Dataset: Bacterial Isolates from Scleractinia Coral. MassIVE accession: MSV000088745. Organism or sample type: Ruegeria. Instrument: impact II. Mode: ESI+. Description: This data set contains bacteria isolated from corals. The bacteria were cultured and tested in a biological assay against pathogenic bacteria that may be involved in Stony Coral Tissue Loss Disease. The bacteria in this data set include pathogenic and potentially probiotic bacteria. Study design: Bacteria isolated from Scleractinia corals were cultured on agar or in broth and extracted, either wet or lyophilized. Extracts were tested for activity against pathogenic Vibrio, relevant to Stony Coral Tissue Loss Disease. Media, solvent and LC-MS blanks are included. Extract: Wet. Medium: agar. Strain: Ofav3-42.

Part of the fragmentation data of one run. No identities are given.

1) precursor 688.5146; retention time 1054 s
95.086  35, 156.032  999, 158.029  46, 374.235  43, 392.247  345, 410.257  269, 688.518  142

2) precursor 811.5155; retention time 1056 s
184.072  86, 287.204  999, 639.501  273, 811.515  165

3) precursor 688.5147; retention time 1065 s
156.032  999, 392.246  365, 410.256  276, 688.517  193

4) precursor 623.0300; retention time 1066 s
125.992  93, 269.937  125, 289.943  179, 290.928  107, 331.954  280, 333.948  95, 351.960  200, 353.957  108, 373.964  93, 393.970  477, 395.966  95, 413.977  308, 415.973  238, 455.987  343, 475.993  398, 477.989  548, 540.006  999, 558.017  383

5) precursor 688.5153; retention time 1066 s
156.032  999, 392.246  376, 410.257  300, 688.518  206

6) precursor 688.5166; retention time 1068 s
156.032  999, 374.235  57, 392.247  375, 410.257  292, 688.517  201

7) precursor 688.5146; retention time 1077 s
138.022  313, 156.032  999, 374.238  34, 376.252  39, 390.231  55, 392.247  250, 408.241  47, 410.257  198, 688.517  110

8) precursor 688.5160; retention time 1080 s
138.022  284, 156.032  999, 158.029  38, 374.237  32, 390.232  55, 392.246  235, 408.241  46, 410.257  188, 688.517  113

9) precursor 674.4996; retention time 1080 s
156.032  999, 376.252  97, 392.247  230, 410.257  221, 674.502  165

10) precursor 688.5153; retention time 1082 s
138.021  293, 156.032  999, 279.268  37, 390.230  68, 392.246  291, 408.242  72, 410.257  260, 686.498  36, 688.517  165

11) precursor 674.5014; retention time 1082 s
138.022  310, 156.032  999, 158.029  43, 392.246  290, 410.257  233, 674.501  167

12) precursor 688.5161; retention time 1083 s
138.022  266, 156.032  999, 158.030  44, 279.269  36, 390.231  76, 392.246  286, 408.241  76, 410.257  252, 686.500  40, 688.516  164

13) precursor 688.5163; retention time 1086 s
138.022  278, 156.032  999, 374.236  35, 392.246  258, 410.257  190, 688.517  119

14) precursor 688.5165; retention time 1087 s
138.022  311, 156.032  999, 374.236  34, 392.246  245, 410.257  172, 688.517  139

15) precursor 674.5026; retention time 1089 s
138.022  302, 156.032  999, 157.035  45, 374.236  30, 376.252  78, 392.246  235, 394.261  47, 410.257  168, 674.501  101

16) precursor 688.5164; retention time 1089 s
138.022  303, 156.032  999, 374.236  45, 392.246  329, 410.256  262, 688.515  181

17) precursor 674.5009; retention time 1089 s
138.022  293, 156.033  999, 157.036  44, 374.236  32, 376.252  83, 392.247  226, 394.261  52, 410.257  181, 674.503  101

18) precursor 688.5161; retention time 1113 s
156.032  999, 392.246  256, 410.257  207, 688.518  146

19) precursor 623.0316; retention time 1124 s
125.991  119, 269.937  130, 289.943  189, 290.928  123, 311.949  97, 331.954  309, 351.960  204, 353.956  113, 373.965  99, 393.971  513, 395.967  96, 413.977  312, 415.974  255, 455.987  379, 475.994  436, 477.990  575, 540.006  999, 558.017  376

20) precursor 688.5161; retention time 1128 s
138.022  318, 156.032  999, 374.237  35, 392.246  300, 410.257  221, 688.517  148

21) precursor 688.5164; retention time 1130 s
138.022  288, 156.032  999, 279.267  32, 374.236  43, 392.247  357, 410.257  289, 688.518  184

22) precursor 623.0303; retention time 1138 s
125.991  120, 223.052  157, 269.938  129, 289.943  207, 290.927  128, 331.954  299, 333.949  111, 351.960  221, 353.956  129, 393.971  498, 413.976  315, 415.973  253, 455.987  401, 475.994  406, 477.990  566, 540.007  993, 558.018  371, 623.032  999

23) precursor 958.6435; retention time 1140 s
215.143  77, 223.052  115, 271.206  151, 279.114  207, 335.177  188, 453.122  98, 509.185  371, 565.247  109, 621.310  999, 958.644  64

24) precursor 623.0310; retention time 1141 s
223.052  441, 269.937  129, 279.115  234, 289.944  160, 331.954  252, 351.960  186, 373.965  93, 393.970  447, 413.978  241, 415.973  210, 455.987  270, 475.994  345, 477.989  445, 509.186  99, 540.006  802, 558.017  325, 565.249  152, 623.031  999

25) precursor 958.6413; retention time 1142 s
223.052  100, 271.206  147, 279.115  213, 335.178  153, 509.185  308, 565.247  100, 621.310  999

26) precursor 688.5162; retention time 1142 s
138.022  298, 156.032  999, 374.237  41, 392.247  290, 410.257  217, 688.519  132

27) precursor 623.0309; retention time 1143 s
125.991  79, 223.052  200, 269.936  82, 279.114  104, 289.943  142, 290.927  85, 331.954  195, 351.960  140, 353.955  77, 393.970  337, 413.977  231, 415.973  167, 455.987  231, 475.994  259, 477.989  358, 540.006  685, 558.017  279, 623.033  999

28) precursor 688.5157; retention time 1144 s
138.022  300, 156.032  999, 392.247  300, 410.257  229, 688.517  140

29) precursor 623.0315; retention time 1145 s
125.991  84, 223.051  76, 269.937  105, 289.943  156, 291.938  105, 331.953  247, 351.960  167, 353.956  96, 373.964  77, 393.970  367, 413.977  232, 415.972  185, 455.988  261, 475.994  301, 477.989  384, 540.006  734, 558.016  285, 623.031  999

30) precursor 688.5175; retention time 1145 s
138.022  288, 156.032  999, 374.236  38, 392.247  320, 410.257  270, 688.516  185

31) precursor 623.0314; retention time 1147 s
125.991  96, 269.937  130, 289.943  176, 290.927  96, 311.946  88, 331.954  262, 351.960  180, 353.956  103, 373.964  90, 393.970  455, 413.977  283, 415.973  252, 455.987  344, 475.993  358, 477.989  441, 540.006  933, 558.017  332, 623.032  999

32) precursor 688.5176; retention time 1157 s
138.022  301, 156.032  999, 157.035  46, 374.236  42, 392.246  323, 410.257  242, 688.517  137

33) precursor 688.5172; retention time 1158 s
138.022  296, 156.032  999, 157.035  45, 374.236  38, 392.246  314, 410.256  245, 688.516  137

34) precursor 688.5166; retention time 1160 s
138.022  278, 156.032  999, 158.029  42, 279.268  35, 374.237  37, 392.247  322, 410.257  286, 688.517  166

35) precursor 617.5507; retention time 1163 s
95.085  271, 125.993  126, 289.944  226, 331.954  267, 393.970  392, 455.991  350, 540.007  957, 617.551  999

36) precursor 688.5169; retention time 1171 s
138.022  262, 156.032  999, 158.029  43, 374.235  36, 392.246  246, 410.257  197, 688.518  128

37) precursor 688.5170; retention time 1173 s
138.021  272, 156.032  999, 392.246  270, 410.257  198, 688.517  138

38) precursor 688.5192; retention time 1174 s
138.022  286, 156.032  999, 392.247  315, 410.257  268, 688.517  173

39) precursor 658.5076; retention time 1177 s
156.032  999, 376.252  352, 394.263  194, 658.506  123

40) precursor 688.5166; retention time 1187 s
138.022  291, 156.033  999, 279.268  35, 392.247  299, 410.257  279, 688.516  176

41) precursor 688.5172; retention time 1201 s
138.022  274, 156.032  999, 158.031  45, 279.268  39, 392.247  350, 410.257  283, 688.517  173

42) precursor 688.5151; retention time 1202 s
138.021  282, 156.033  999, 158.028  46, 392.247  338, 410.257  278, 688.518  186

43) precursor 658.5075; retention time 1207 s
70.065  53, 156.033  999, 376.252  291, 394.262  232, 658.506  126

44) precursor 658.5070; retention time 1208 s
70.065  43, 156.033  999, 376.253  331, 394.262  183, 658.507  133

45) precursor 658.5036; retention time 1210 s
70.065  40, 156.032  999, 376.251  336, 394.262  203, 658.507  152

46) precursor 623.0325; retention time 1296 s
115.086  999, 289.944  189, 331.954  327, 393.971  630, 540.005  852, 558.017  352

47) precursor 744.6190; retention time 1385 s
70.064  47, 116.070  404, 406.331  999, 465.406  180, 744.623  215

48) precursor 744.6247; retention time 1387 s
70.065  77, 116.070  360, 406.331  999, 744.624  279

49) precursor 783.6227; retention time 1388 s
116.070  68, 184.073  999, 406.331  223, 501.367  54, 783.624  386

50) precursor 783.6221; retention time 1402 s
86.097  26, 96.044  65, 116.070  182, 184.073  543, 210.123  29, 406.331  573, 501.369  135, 783.624  999

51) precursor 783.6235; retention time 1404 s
70.065  24, 116.070  168, 184.073  474, 210.124  43, 291.267  37, 406.332  555, 501.370  153, 783.623  999

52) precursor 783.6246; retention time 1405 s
70.064  24, 96.044  73, 116.070  159, 184.073  436, 210.124  35, 406.331  526, 501.370  152, 783.624  999

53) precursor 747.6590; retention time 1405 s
112.075  53, 116.070  242, 406.331  513, 747.658  999

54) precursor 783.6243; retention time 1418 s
86.096  36, 116.070  122, 184.073  999, 210.123  85, 406.331  341, 500.384  107, 518.396  71, 783.624  599

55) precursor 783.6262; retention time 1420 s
86.096  37, 116.070  84, 184.073  999, 210.124  81, 406.331  222, 500.384  84, 518.394  59, 783.626  470
